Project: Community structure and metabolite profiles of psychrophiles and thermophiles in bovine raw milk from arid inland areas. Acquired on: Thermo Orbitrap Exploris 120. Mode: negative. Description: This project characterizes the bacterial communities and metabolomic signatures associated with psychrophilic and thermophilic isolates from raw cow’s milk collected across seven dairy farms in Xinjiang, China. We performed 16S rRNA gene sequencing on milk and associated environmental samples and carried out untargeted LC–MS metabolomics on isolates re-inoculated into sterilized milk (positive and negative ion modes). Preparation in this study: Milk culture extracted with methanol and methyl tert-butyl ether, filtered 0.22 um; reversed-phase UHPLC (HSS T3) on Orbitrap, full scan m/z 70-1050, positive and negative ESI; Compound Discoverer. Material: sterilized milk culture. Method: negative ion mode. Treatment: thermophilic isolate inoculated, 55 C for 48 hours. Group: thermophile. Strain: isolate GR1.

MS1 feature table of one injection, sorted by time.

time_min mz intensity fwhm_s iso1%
1.52 400.7637 1.6e4 28 -
1.53 101.0247 1.0e5 1 -
1.53 194.9155 4.2e4 50 -
1.55 238.8707 1.1e5 114 -
1.55 237.8718 9.7e4 112 -
1.55 101.0247 1.1e5 2 -
1.56 112.9860 1.1e5 3 -
1.56 116.9264 2.3e4 4 -
1.56 256.0945 1.8e4 43 -
1.56 314.8485 1.3e4 36 -
1.57 117.9293 1.4e5 2 -
1.57 112.9554 1.5e4 42 -
1.58 290.8946 2.7e4 45 -
1.58 208.9351 1.3e5 60 -
1.58 173.0361 1.3e4 6 -
1.60 112.9865 9.2e4 2 -
1.60 114.9344 7.0e4 29 -
1.61 197.9103 1.4e4 52 -
1.62 193.9114 1.7e4 53 -
1.62 273.9723 1.3e4 9 -
1.62 238.0840 1.2e4 13 -
1.62 275.8807 1.2e4 28 -
1.63 117.9290 1.6e5 4 11
1.63 159.8928 1.3e4 11 -
1.63 145.0511 5.9e4 119 -
1.63 342.7986 1.6e4 24 -
1.65 111.0204 6.3e4 50 -
1.65 101.0248 1.0e5 6 -
1.65 338.7958 2.5e4 68 -
1.66 334.7984 2.1e4 54 -
1.66 336.7967 1.5e4 22 -
1.66 209.9347 1.6e4 37 -
1.67 143.9160 9.5e4 20 -
1.67 173.0361 1.3e4 5 -
1.69 194.8910 1.3e4 3 -
1.69 217.8544 1.4e4 63 -
1.70 117.9290 1.5e5 6 -
1.70 340.7966 3.8e4 58 -
1.71 112.9860 8.9e4 3 -
1.72 396.9145 1.6e4 28 -
1.72 512.9676 1.3e4 14 -
1.74 239.8720 6.3e4 106 -
1.76 300.9665 2.7e4 69 -
1.76 155.0103 2.2e4 67 -
1.76 509.9600 1.2e4 5 -
1.76 317.8492 1.3e4 42 -
1.77 240.8714 1.5e5 112 -
1.77 101.0248 1.1e5 10 -
1.77 266.0208 1.7e4 6 -
1.77 395.9789 1.7e4 4 -
1.77 348.0126 1.7e4 7 -
1.77 380.0015 1.4e4 6 -
1.78 312.0140 2.9e4 5 -
1.78 345.9641 1.4e4 4 -
1.78 117.9290 1.5e5 2 -
1.78 210.9322 5.9e4 47 -
1.78 129.0197 3.9e4 184 -
1.78 371.9988 1.3e4 3 -
1.79 347.0115 1.0e5 46 -
1.79 198.9546 2.7e4 47 -
1.79 327.9916 2.4e4 6 -
1.79 441.9722 2.2e4 5 29
1.79 275.8890 1.6e4 38 -
1.79 214.9498 1.5e4 12 -
1.79 173.0364 1.5e4 10 -
1.79 314.0112 1.4e4 5 -
1.79 129.0561 1.3e5 27 -
1.79 255.8811 3.2e4 133 -
1.79 274.8910 3.1e4 45 -
1.79 130.0513 1.8e4 106 -
1.79 201.0340 1.4e4 4 -
1.80 273.8918 1.2e5 139 -
1.80 181.0066 1.3e4 5 -
1.81 236.8710 5.9e4 108 -
1.81 117.9290 1.4e5 1 -
1.82 140.9865 1.4e4 9 -
1.82 194.8970 3.8e4 63 -
1.83 276.9324 1.2e4 14 -
1.83 117.9290 1.4e5 3 -
1.84 320.8512 1.2e4 11 -
1.85 126.0313 1.4e4 10 -
1.85 394.9134 1.2e4 15 -
1.86 339.7970 1.8e4 56 -
1.87 196.0112 2.8e4 6 -
1.88 112.9860 7.4e4 3 -
1.89 173.0496 2.8e4 3 -
1.91 294.8319 2.4e4 67 -
1.92 101.0248 9.9e4 8 -
1.94 140.9865 1.7e4 14 -
1.95 143.9160 1.1e5 21 -
2.02 356.9246 2.8e4 93 -
2.02 173.0559 1.5e4 33 -
2.03 101.0247 9.4e4 1 -
2.03 131.0353 2.8e4 47 -
2.05 315.0217 3.1e4 80 -
2.06 126.0312 1.2e4 13 -
2.07 101.0248 9.3e4 6 -
2.07 112.9860 7.3e4 7 -
2.10 117.9290 1.3e5 3 -
2.13 114.9344 5.5e4 4 -
